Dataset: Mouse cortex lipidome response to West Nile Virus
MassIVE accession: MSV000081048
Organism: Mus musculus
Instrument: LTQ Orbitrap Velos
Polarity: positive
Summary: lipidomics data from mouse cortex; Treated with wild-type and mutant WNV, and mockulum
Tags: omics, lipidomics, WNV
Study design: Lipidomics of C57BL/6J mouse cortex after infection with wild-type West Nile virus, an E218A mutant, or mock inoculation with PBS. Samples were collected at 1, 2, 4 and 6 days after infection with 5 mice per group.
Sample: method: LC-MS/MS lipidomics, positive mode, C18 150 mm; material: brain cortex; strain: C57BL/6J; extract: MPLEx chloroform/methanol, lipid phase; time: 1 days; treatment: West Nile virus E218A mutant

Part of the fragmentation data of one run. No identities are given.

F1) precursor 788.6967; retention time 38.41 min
    523.7249: 3
    433.9856: 4
    270.1018: 4
    185.1306: 4
    184.0731: 100
    171.1494: 8
    124.9495: 3

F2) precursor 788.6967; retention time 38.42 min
    771.5621: 3
    770.5580: 7
    759.1273: 2
    745.4380: 8
    730.4908: 11
    729.3643: 2
    712.6373: 9
    647.5082: 16
    603.5609: 7
    559.6110: 3
    532.5428: 2
    463.1392: 2
    436.1653: 2
    435.4728: 100
    434.3643: 2
    278.2910: 3
    183.9904: 3

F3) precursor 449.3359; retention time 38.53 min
    432.2346: 29
    431.2838: 100
    421.4753: 17
    419.1627: 7
    413.3247: 16
    405.7036: 17
    404.3544: 29
    403.2989: 16
    393.2324: 61
    391.2246: 9
    389.3212: 19
    385.3315: 9
    371.1253: 7
    365.2580: 12
    359.4160: 7
    357.1943: 7
    310.2644: 10
    291.1345: 11
    283.2516: 8
    253.0337: 6
    197.1551: 10
    139.1222: 10

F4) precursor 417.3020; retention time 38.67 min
    401.3385: 1
    400.2922: 100
    399.3965: 5
    381.3423: 2
    372.3108: 2
    361.1625: 2
    335.2843: 1
    334.2192: 50
    278.2701: 4
    214.2226: 3
    212.2351: 5
    206.0125: 22
    170.1034: 10

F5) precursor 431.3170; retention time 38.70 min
    415.3044: 3
    414.2981: 100
    413.2703: 4
    395.2268: 1
    349.1960: 1
    348.2074: 49
    343.0223: 2
    320.8943: 47
    319.8375: 2
    318.8880: 24
    307.2117: 1
    228.2225: 5
    226.2696: 3
    210.8835: 4
    208.8596: 5
    205.9994: 21
    203.9912: 1
    169.9991: 8
    125.1415: 1

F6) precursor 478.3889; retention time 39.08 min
    461.4305: 4
    460.4417: 9
    459.7241: 1
    433.3123: 100
    431.9860: 1
    423.3014: 2
    392.9015: 2

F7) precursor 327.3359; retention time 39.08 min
    311.1651: 5
    271.1321: 4
    251.0459: 8
    250.0125: 3
    233.0356: 21
    229.0988: 5
    215.0706: 7
    206.0960: 4
    205.8637: 3
    174.9919: 21
    171.0820: 4
    164.9214: 5
    153.0694: 7
    133.0857: 5
    128.9538: 4
    109.1005: 5
    98.9841: 100
    98.8897: 4
    95.0856: 4

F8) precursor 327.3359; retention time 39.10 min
    309.2836: 14
    300.1299: 2
    295.2243: 2
    285.0341: 3
    283.1229: 2
    282.2901: 4
    281.2331: 10
    271.1584: 5
    269.2799: 4
    267.1812: 5
    263.1256: 4
    255.2658: 2
    254.2468: 2
    252.9303: 3
    250.9262: 100
    239.0749: 2
    231.2583: 1
    227.0551: 2
    183.1879: 2
    175.0192: 4
    127.0935: 2
    89.0131: 2

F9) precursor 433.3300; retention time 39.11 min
    416.2896: 3
    377.0897: 2
    350.2409: 3
    322.9157: 4
    320.9185: 7
    212.9462: 3
    210.9498: 33
    208.9528: 22
    208.0706: 1
    149.0227: 3
    98.9841: 100

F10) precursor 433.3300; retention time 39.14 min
    433.3268: 19
    416.3731: 7
    415.3054: 6
    377.1355: 6
    350.2802: 2
    323.9000: 2
    322.8510: 73
    322.0208: 3
    320.8836: 100
    319.9984: 2
    318.9347: 11
    307.1349: 10
    292.9984: 9
    289.1069: 7
    275.1306: 10
    239.1177: 1
    210.9574: 12
    208.9364: 7
    149.0010: 2
    141.1367: 5
    127.0582: 7
    99.1189: 4

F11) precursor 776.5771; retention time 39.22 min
    759.3846: 3
    758.6106: 100
    733.5471: 2
    686.7860: 1
    678.5377: 3
    652.6987: 3
    635.4214: 8
    622.3883: 2
    617.5883: 2
    591.5672: 3
    522.4030: 2
    519.5057: 1
    506.1311: 2
    477.4108: 4
    423.5200: 1
    392.3020: 3
    365.2806: 2
    341.2110: 1
    335.3446: 2
    333.2556: 2
    185.0276: 4
    183.9855: 49

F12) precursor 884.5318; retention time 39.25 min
    867.6808: 1
    866.6116: 5
    848.4849: 1
    824.5237: 3
    797.5714: 11
    786.6450: 4
    699.5050: 100
    698.5220: 19
    697.5475: 11
    600.3181: 2
    526.3254: 1
    388.3383: 1
    387.2386: 1

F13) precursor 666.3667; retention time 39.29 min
    621.3101: 100
    565.2471: 13
    509.1851: 43
    453.1223: 9
    433.1537: 5
    335.1767: 10
    311.2944: 13
    279.1144: 10
    271.2054: 8
    243.1741: 1
    241.1951: 1
    223.0516: 4
    215.1427: 3
    213.1640: 1

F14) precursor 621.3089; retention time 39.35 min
    621.2998: 100
    603.4785: 2
    565.2359: 29
    564.1387: 1
    509.2079: 12
    453.0663: 2
    433.1523: 13
    397.1254: 1
    391.3386: 1
    377.0091: 3
    351.1345: 1
    335.1376: 4
    321.0601: 2
    279.1007: 2
    271.1378: 5
    264.9487: 1
    243.2132: 1
    241.1682: 2
    239.0996: 1
    223.0564: 1
    215.0506: 1
    184.9428: 1

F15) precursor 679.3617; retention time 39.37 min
    670.1088: 20
    662.6114: 100
    661.5490: 64
    660.7555: 65
    623.4525: 24
    620.5905: 33
    616.7166: 25
    615.3506: 18
    594.2433: 66
    568.3901: 21
    546.0906: 22
    521.4540: 18
    505.3541: 20
    491.4313: 20
    473.4159: 56
    457.1973: 32
    421.4318: 34
    395.2141: 20
    383.3561: 29
    365.1721: 22
    359.3046: 30
    341.1795: 30

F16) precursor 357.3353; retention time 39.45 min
    348.8690: 3
    340.2560: 10
    339.3333: 100
    325.2331: 5
    298.2198: 5
    283.2792: 6
    275.1221: 4
    272.0425: 3
    270.3396: 5
    268.8672: 10
    257.1971: 5
    251.1026: 7
    245.1700: 53
    227.0455: 14
    173.2183: 3
    168.1738: 5
    159.1620: 4
    133.0126: 7
    118.9234: 4
    115.0154: 30
    109.0188: 5
    83.0921: 6

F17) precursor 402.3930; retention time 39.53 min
    385.3181: 15
    384.2964: 100
    357.3390: 24
    347.4196: 9
    342.2862: 20
    341.3645: 15
    328.3796: 33
    327.2516: 18
    321.1479: 11
    317.8497: 10
    316.9923: 21
    313.3106: 11
    312.1695: 11
    303.2860: 24
    299.1217: 9
    294.3146: 12
    283.2048: 47
    254.0089: 11
    246.2936: 8
    215.1479: 9
    214.1848: 10
    184.0073: 8

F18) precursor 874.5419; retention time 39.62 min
    689.5105: 100
    671.5053: 8
    601.5259: 7
    517.9860: 6
    495.8583: 5
    311.2941: 12
    288.9777: 5
    283.2634: 22
    255.2312: 19
    244.8607: 5
    207.9978: 63
    184.0731: 18
    173.8117: 5
    171.0475: 6
    156.1708: 6
    142.8980: 5
    133.0848: 8
    120.9653: 9
    109.1008: 9
    98.8998: 5

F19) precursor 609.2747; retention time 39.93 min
    591.3552: 2
    372.0959: 2
    370.9975: 100

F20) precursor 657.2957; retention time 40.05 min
    648.3785: 15
    642.1580: 27
    640.4318: 100
    639.6541: 21
    628.4573: 17
    623.4818: 8
    622.2913: 76
    613.6337: 9
    611.4442: 12
    601.3998: 16
    599.2605: 12
    598.4764: 17
    597.6121: 10
    581.4207: 10
    575.2631: 8
    574.4144: 12
    569.2894: 7
    551.5599: 8
    541.3568: 18
    527.1462: 9
    506.8687: 10
    291.9936: 23

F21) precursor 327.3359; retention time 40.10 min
    315.2498: 4
    268.8942: 5
    260.2063: 4
    250.9992: 6
    237.7769: 4
    233.0352: 8
    174.9918: 34
    164.9201: 8
    153.0686: 6
    133.0859: 8
    128.9536: 8
    98.9842: 100
    98.9002: 4

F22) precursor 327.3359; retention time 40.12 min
    310.2082: 5
    309.2024: 23
    283.1486: 2
    281.2278: 18
    271.1794: 4
    268.2617: 2
    267.0285: 6
    265.1362: 2
    256.1942: 3
    253.1665: 11
    251.0177: 100
    244.9527: 5
    227.1436: 2
    221.0219: 3
    213.2598: 3
    209.2661: 2
    195.0905: 3
    177.1406: 3
    174.9802: 13
    164.0820: 2
    137.0622: 2
    133.1348: 4

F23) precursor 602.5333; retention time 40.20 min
    585.4409: 39
    584.4651: 47
    573.5067: 14
    567.4454: 11
    559.3231: 10
    557.5947: 100
    556.8611: 20
    542.4467: 37
    539.5060: 92
    521.5854: 8
    517.2118: 20
    502.9145: 15
    497.0805: 22
    467.9521: 8
    446.3748: 8
    394.2766: 10
    370.3697: 9
    354.1422: 10
    329.2240: 11
    307.3809: 10
    200.0016: 13
    149.1780: 15

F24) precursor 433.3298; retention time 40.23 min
    416.2357: 6
    415.2334: 12
    372.0105: 1
    351.4223: 1
    350.2484: 2
    322.8239: 36
    321.8234: 5
    320.9373: 58
    318.8892: 3
    307.1240: 30
    293.0702: 42
    289.0509: 78
    286.9428: 2
    275.0217: 100
    246.9748: 1
    210.9312: 5
    208.7692: 3
    167.0020: 3
    148.9969: 6
    141.0209: 72
    127.0159: 65
    85.1113: 24

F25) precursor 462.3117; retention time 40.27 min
    445.2306: 10
    444.2813: 41
    417.2027: 1
    377.9951: 1
    257.1739: 4
    256.2191: 100
    255.2136: 2
    254.2515: 38
    236.1830: 6
    221.1169: 3
    220.0016: 33
    209.0567: 1
    206.9554: 14
    179.0546: 6
    124.9646: 3

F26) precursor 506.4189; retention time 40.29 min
    499.4617: 15
    497.8505: 7
    489.2750: 52
    488.4306: 69
    464.3838: 16
    461.3133: 100
    459.4772: 8
    446.4589: 13
    443.1949: 29
    434.3328: 8
    423.3227: 12
    421.6902: 14
    420.9868: 12
    387.9534: 11
    359.3281: 8
    288.7818: 11
    263.9446: 7
    250.0647: 17
    249.0446: 12
    222.0381: 7
    207.1258: 8
    184.0119: 8

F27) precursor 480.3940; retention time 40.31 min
    480.3925: 12
    463.3651: 3
    462.2967: 4
    436.1230: 2
    435.2856: 100
    434.4026: 21
    433.3888: 1
    417.1313: 2
    394.9231: 1

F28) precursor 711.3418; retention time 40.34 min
    702.2395: 30
    693.8817: 69
    692.8788: 100
    675.4153: 12
    666.4355: 28
    665.7554: 20
    658.4457: 14
    651.4242: 32
    630.5560: 12
    629.8593: 25
    626.2637: 16
    612.6894: 15
    590.6552: 11
    568.0541: 10
    548.6335: 18
    531.7679: 16
    530.6332: 11
    444.1970: 15
    431.1021: 11
    311.2789: 19
    228.1591: 10
    227.2719: 16

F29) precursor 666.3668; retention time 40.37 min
    621.3095: 100
    565.2466: 13
    509.1849: 40
    453.1215: 8
    433.1523: 5
    335.1764: 11
    311.2941: 18
    279.1136: 8
    271.2052: 7
    227.2000: 2
    223.0515: 4
    215.1425: 4
    213.1632: 2

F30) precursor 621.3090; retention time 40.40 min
    621.3055: 100
    565.2474: 2
    509.1847: 16
    453.1214: 8
    433.1531: 26
    415.1783: 5
    377.0896: 4
    335.1765: 9
    321.0275: 2
    295.1089: 2
    279.1139: 10
    271.2052: 14
    244.9966: 2
    243.1739: 2
    239.0829: 2
    225.0672: 3
    223.0516: 7
    215.1427: 7
    213.1631: 3
    193.0407: 2
    159.0800: 3
    147.1166: 3

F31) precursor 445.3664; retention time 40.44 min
    429.3130: 27
    428.3880: 63
    427.3629: 100
    409.4370: 31
    399.3437: 8
    389.3403: 10
    362.2494: 24
    361.2535: 12
    333.2397: 7
    319.2138: 9
    307.3044: 53
    305.2016: 9
    289.2291: 68
    233.1022: 8
    221.1140: 15
    219.1044: 16
    217.0645: 8
    206.0155: 11
    195.1579: 7
    193.0865: 11
    177.1129: 8
    138.9620: 21

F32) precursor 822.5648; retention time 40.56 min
    805.4586: 4
    804.5232: 100
    789.9407: 2
    786.4873: 1
    779.5248: 3
    763.5247: 7
    699.6320: 2
    681.5046: 5
    604.3854: 2
    586.4714: 3
    568.3948: 1
    551.4775: 4
    549.4365: 1
    537.5171: 2
    497.3482: 1
    496.3399: 4
    392.2602: 3
    184.8674: 1
    183.9840: 13

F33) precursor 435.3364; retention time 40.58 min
    212.9463: 2
    210.9493: 6
    208.9525: 2
    171.1489: 12
    154.1223: 22
    150.0262: 2
    149.0234: 2
    137.0968: 1
    128.9531: 2
    109.1010: 2
    107.0852: 1
    100.9881: 1
    98.9841: 100

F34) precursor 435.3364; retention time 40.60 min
    418.3379: 13
    417.3909: 24
    377.7156: 5
    351.0118: 4
    324.9467: 31
    323.9265: 14
    322.9259: 100
    322.0295: 7
    320.8607: 30
    309.2117: 6
    291.2834: 21
    290.1776: 14
    277.0844: 16
    276.1649: 11
    275.0858: 5
    210.9552: 6
    154.0795: 4
    142.0858: 7
    128.1230: 8
    127.0239: 9
    98.9707: 4
    85.0605: 4

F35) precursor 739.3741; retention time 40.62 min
    722.7181: 9
    721.6378: 19
    720.6213: 100
    717.0647: 9
    695.3932: 12
    694.2212: 37
    675.7341: 9
    653.9355: 13
    641.4720: 13
    619.6987: 8
    615.2902: 7
    614.4531: 9
    608.4315: 10
    598.5211: 40
    597.4182: 34
    495.4120: 8
    449.2261: 8
    376.3079: 18
    375.2140: 73
    364.2615: 23
    267.1653: 7
    184.0380: 10

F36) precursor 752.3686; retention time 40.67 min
    735.5151: 22
    734.5776: 41
    733.5396: 23
    717.5953: 9
    709.3331: 14
    706.5626: 15
    691.6528: 16
    667.2732: 12
    664.6171: 13
    654.7679: 12
    653.5500: 30
    611.5872: 37
    610.6376: 100
    609.4049: 12
    533.1962: 9
    517.5065: 9
    473.4570: 10
    471.5033: 8
    409.6841: 10
    392.3668: 16
    377.1773: 24
    184.1328: 13

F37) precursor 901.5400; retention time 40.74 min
    884.4691: 4
    883.3622: 12
    880.0409: 3
    870.5598: 3
    869.4708: 4
    858.8672: 3
    857.0852: 6
    816.3853: 5
    815.4425: 57
    814.3853: 100
    717.8340: 7
    717.1575: 9
    673.6836: 3
    644.6245: 3
    641.5366: 58
    604.3532: 4
    602.3584: 9
    579.7606: 4
    509.3320: 3
    505.2706: 3
    353.2155: 3
    295.3162: 3

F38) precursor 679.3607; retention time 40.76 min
    662.5156: 31
    661.8370: 40
    634.8552: 20
    633.4508: 17
    621.5863: 46
    616.7144: 100
    597.1643: 38
    525.6128: 22
    520.3299: 22
    491.4899: 39
    483.2026: 17
    464.1676: 39
    409.3161: 17
    365.2160: 40
    341.1817: 20
    329.2659: 19
    323.2694: 34
    311.3173: 16
    269.2952: 18
    267.2750: 28
    227.0617: 55
    218.1621: 26

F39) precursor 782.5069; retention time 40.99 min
    346.1754: 17
    303.1696: 17
    260.1638: 44
    234.1847: 1
    219.1738: 100
    203.1426: 4
    184.0730: 13
    146.9813: 1

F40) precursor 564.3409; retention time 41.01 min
    346.1752: 28
    303.1688: 1
    260.1638: 32
    219.1738: 100

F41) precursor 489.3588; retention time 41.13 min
    473.3402: 18
    472.3584: 100
    471.3855: 64
    436.3805: 2
    407.2865: 2
    406.3251: 25
    388.2733: 9
    351.3088: 2
    350.3445: 34
    328.3135: 1
    294.3006: 2
    220.0274: 1
    208.0053: 7
    205.9603: 4
    191.0208: 1
    178.9855: 1
    170.0609: 2

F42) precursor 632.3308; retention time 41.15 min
    615.5258: 13
    614.3961: 67
    599.2831: 16
    586.9427: 24
    576.3107: 100
    574.4869: 16
    573.5000: 11
    562.2844: 10
    557.5176: 11
    549.3729: 11
    547.1887: 22
    531.2365: 10
    521.3280: 16
    486.4598: 18
    447.4149: 10
    422.3937: 10
    410.2187: 23
    351.2361: 16
    285.1182: 10
    252.2769: 10
    207.0476: 11
    163.1688: 20

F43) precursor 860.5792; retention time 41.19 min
    860.5687: 25
    851.3082: 3
    843.7045: 4
    842.4448: 12
    817.5382: 4
    816.1722: 3
    801.4873: 2
    800.6002: 2
    799.0479: 2
    773.4897: 19
    762.7936: 8
    675.6257: 100
    674.5057: 13
    673.4055: 10
    589.5903: 2
    577.3914: 2
    575.5421: 5
    563.7184: 3
    504.2330: 5
    503.2450: 3
    364.1910: 3
    207.9295: 2

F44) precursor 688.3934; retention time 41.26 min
    671.6204: 29
    670.6650: 83
    669.7012: 81
    655.8309: 32
    630.5346: 41
    628.4250: 80
    625.4866: 18
    614.4597: 28
    606.2350: 29
    603.2440: 100
    600.5311: 22
    595.3032: 60
    510.1581: 22
    481.3130: 34
    468.3058: 20
    455.1826: 43
    435.3804: 22
    432.0352: 43
    430.9252: 36
    357.1106: 23
    356.0777: 27
    355.0094: 22

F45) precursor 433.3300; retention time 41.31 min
    416.4254: 4
    415.4972: 2
    323.9680: 2
    322.9125: 15
    321.8904: 1
    320.8893: 24
    307.2094: 16
    293.1284: 21
    289.0734: 94
    275.0955: 100
    273.0162: 2
    210.9690: 2
    149.0158: 8
    141.8823: 1
    141.0781: 63
    127.0739: 47
    83.0562: 2

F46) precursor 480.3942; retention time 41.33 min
    480.4010: 100
    418.9565: 1
    364.4503: 1
    339.2905: 2
    339.1741: 1
    320.9014: 1
    276.9389: 1
    229.1606: 1
    216.0279: 1
    196.1306: 2
    175.1548: 1
    174.1485: 13
    142.9246: 1
    128.9535: 1
    106.8607: 1

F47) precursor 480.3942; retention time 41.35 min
    463.3554: 2
    462.3117: 3
    436.3941: 1
    435.3192: 100
    434.3166: 17

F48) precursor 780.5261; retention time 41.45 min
    763.2877: 7
    762.5255: 39
    737.4017: 13
    735.4498: 5
    722.7069: 6
    721.3745: 15
    719.6283: 4
    717.3651: 9
    706.3965: 4
    696.1475: 3
    682.7013: 25
    665.1499: 4
    657.6952: 5
    639.5826: 100
    619.8129: 4
    542.3816: 3
    512.4404: 3
    509.4639: 4
    507.6845: 5
    365.1000: 4
    239.0101: 4
    184.0671: 15

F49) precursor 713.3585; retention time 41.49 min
    711.6422: 11
    703.8677: 33
    697.7351: 9
    695.6517: 35
    694.8114: 59
    670.9573: 22
    669.5669: 9
    665.3193: 8
    653.5896: 12
    650.9012: 9
    650.2803: 100
    624.3718: 10
    619.0341: 11
    600.5288: 15
    521.3861: 9
    507.6925: 9
    454.3877: 9
    440.4296: 19
    426.4665: 9
    425.4165: 11
    387.4741: 10
    284.3389: 9

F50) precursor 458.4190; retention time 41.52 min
    441.4235: 5
    440.4654: 11
    413.3736: 2
    403.1211: 2
    326.2758: 11
    325.2572: 100
    233.1323: 1
    175.1428: 3
    174.1145: 41
    156.1656: 6

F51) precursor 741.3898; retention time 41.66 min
    724.5839: 19
    723.4904: 35
    722.6829: 52
    704.6753: 6
    695.5356: 9
    682.4746: 13
    681.5978: 100
    680.5598: 15
    678.3611: 81
    659.2241: 9
    657.0895: 7
    636.4590: 7
    600.6735: 33
    599.6661: 28
    569.4790: 9
    539.3617: 10
    523.6281: 11
    495.4505: 13
    467.5142: 14
    463.2397: 9
    437.0312: 9
    433.0702: 7

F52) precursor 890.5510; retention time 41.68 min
    872.6676: 4
    805.4089: 2
    803.5006: 10
    793.5967: 1
    792.5237: 10
    774.5288: 1
    749.5482: 3
    707.2489: 1
    705.6655: 2
    652.5286: 1
    651.5625: 100
    624.3691: 1
    606.4198: 1
    600.0342: 2
    580.4240: 3
    562.4606: 3
    548.4547: 1
    367.3183: 1
    341.3622: 3
    311.2256: 1
    293.2219: 1

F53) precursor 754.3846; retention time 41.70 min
    745.8785: 39
    737.7729: 13
    736.8090: 15
    735.9683: 100
    707.5314: 16
    698.6785: 13
    695.5388: 17
    694.5243: 31
    691.3728: 17
    690.7607: 16
    669.0745: 33
    658.2520: 10
    655.6188: 74
    623.6195: 11
    613.5659: 21
    612.5483: 12
    517.0371: 12
    498.4412: 16
    497.2639: 25
    427.1261: 22
    294.0153: 11
    184.1055: 46

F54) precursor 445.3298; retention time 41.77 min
    429.1784: 69
    428.2512: 100
    427.3912: 60
    399.9448: 6
    388.2452: 6
    387.0937: 5
    362.3523: 35
    359.9418: 7
    345.3696: 7
    313.1223: 7
    307.1254: 62
    305.2538: 7
    289.1620: 39
    287.1890: 14
    243.2274: 5
    240.1330: 8
    206.1305: 14
    170.1094: 12
    141.8392: 8
    141.1143: 20
    139.0502: 37
    82.9839: 8

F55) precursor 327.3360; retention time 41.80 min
    306.0359: 3
    290.9901: 3
    265.0107: 3
    251.0460: 16
    234.0383: 4
    233.0356: 46
    229.0996: 9
    228.0923: 8
    215.0711: 4
    215.0231: 7
    174.9923: 9
    171.0797: 7
    166.0557: 3
    164.9204: 6
    158.8109: 3
    153.0698: 27
    128.9537: 5
    123.1167: 4
    109.1005: 4
    98.9841: 100

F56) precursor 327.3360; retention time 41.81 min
    309.1265: 21
    284.9620: 3
    282.1845: 2
    281.1744: 15
    271.2624: 2
    268.8369: 2
    266.9634: 7
    263.1984: 2
    255.2866: 2
    253.1198: 5
    250.9578: 100
    242.0023: 3
    239.1518: 3
    227.2274: 2
    221.0932: 2
    183.1083: 4
    177.2057: 3
    174.9586: 14
    133.0191: 3
    127.1657: 2
    123.0502: 3
    89.0944: 3

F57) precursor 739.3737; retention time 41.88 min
    722.4888: 12
    721.5995: 67
    720.6488: 89
    717.5256: 12
    704.4891: 21
    702.3779: 12
    694.5046: 100
    693.7043: 31
    680.5107: 65
    675.6306: 16
    665.1025: 13
    641.5182: 15
    598.5854: 35
    597.7544: 46
    553.8419: 14
    534.4304: 14
    493.3112: 15
    446.3112: 13
    376.3256: 27
    375.2624: 25
    337.3352: 14
    184.0435: 26

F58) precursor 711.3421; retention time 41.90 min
    701.9424: 3
    694.2596: 100
    692.5880: 8
    688.9570: 3
    681.4767: 2
    666.9934: 2
    655.7793: 2
    653.6078: 2
    652.6241: 2
    651.2258: 3
    630.5349: 2
    626.7089: 2
    625.5969: 5
    618.2836: 4
    616.5262: 4
    613.0964: 4
    590.5452: 2
    501.9982: 3
    482.0162: 2
    409.4046: 2
    364.1659: 2
    262.3132: 3

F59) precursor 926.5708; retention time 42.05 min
    841.4969: 4
    840.4634: 6
    839.4568: 100
    820.6058: 3
    792.8146: 3
    759.1583: 3
    737.4962: 4
    634.0671: 3
    606.8272: 4
    511.2191: 13
    509.2039: 25
    436.8869: 3
    369.9985: 3
    314.0409: 3
    305.0027: 3
    286.9897: 34
    283.0196: 4
    231.0489: 3
    227.2008: 3
    154.1093: 3
    142.9484: 6
    124.9373: 3

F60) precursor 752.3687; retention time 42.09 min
    735.7235: 33
    734.6772: 100
    733.7919: 49
    716.4785: 40
    708.8040: 29
    707.8022: 25
    706.6917: 38
    692.2850: 91
    672.9691: 21
    654.4740: 76
    645.6405: 26
    628.1010: 30
    621.3162: 23
    611.5362: 33
    571.6887: 24
    497.6070: 41
    441.3568: 27
    412.3405: 27
    360.3090: 24
    359.2065: 29
    314.3237: 27
    184.0669: 23

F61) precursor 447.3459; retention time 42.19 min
    431.3622: 16
    430.3465: 41
    429.2647: 49
    403.0891: 13
    402.1971: 5
    391.3582: 10
    387.3155: 5
    365.2274: 8
    364.3831: 24
    363.0076: 5
    307.2022: 100
    293.2071: 8
    289.1891: 34
    288.1352: 8
    226.2772: 4
    221.9886: 5
    208.0655: 4
    205.1958: 4
    167.0219: 14
    149.1345: 13
    141.1689: 58
    109.1489: 5

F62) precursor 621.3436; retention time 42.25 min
    621.3489: 100
    565.2887: 1
    509.1847: 2
    453.1222: 1
    433.1533: 4
    415.1794: 24
    351.2081: 1
    337.1924: 7
    335.1772: 1
    295.1454: 2
    285.1613: 2
    281.1297: 3
    279.1140: 1
    271.2057: 1
    239.0828: 11
    229.0985: 8
    227.2005: 1
    225.0674: 13
    215.1425: 1
    173.0361: 1
    161.0959: 2
    149.0360: 1

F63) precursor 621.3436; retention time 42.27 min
    621.3481: 100
    565.2698: 12
    509.1892: 1
    433.2152: 2
    415.1595: 45
    351.2740: 2
    337.1536: 7
    295.1715: 1
    285.1897: 1
    281.0850: 2
    275.0127: 1
    239.0004: 8
    229.0482: 4
    225.0101: 7
    172.9364: 1
    160.9843: 2
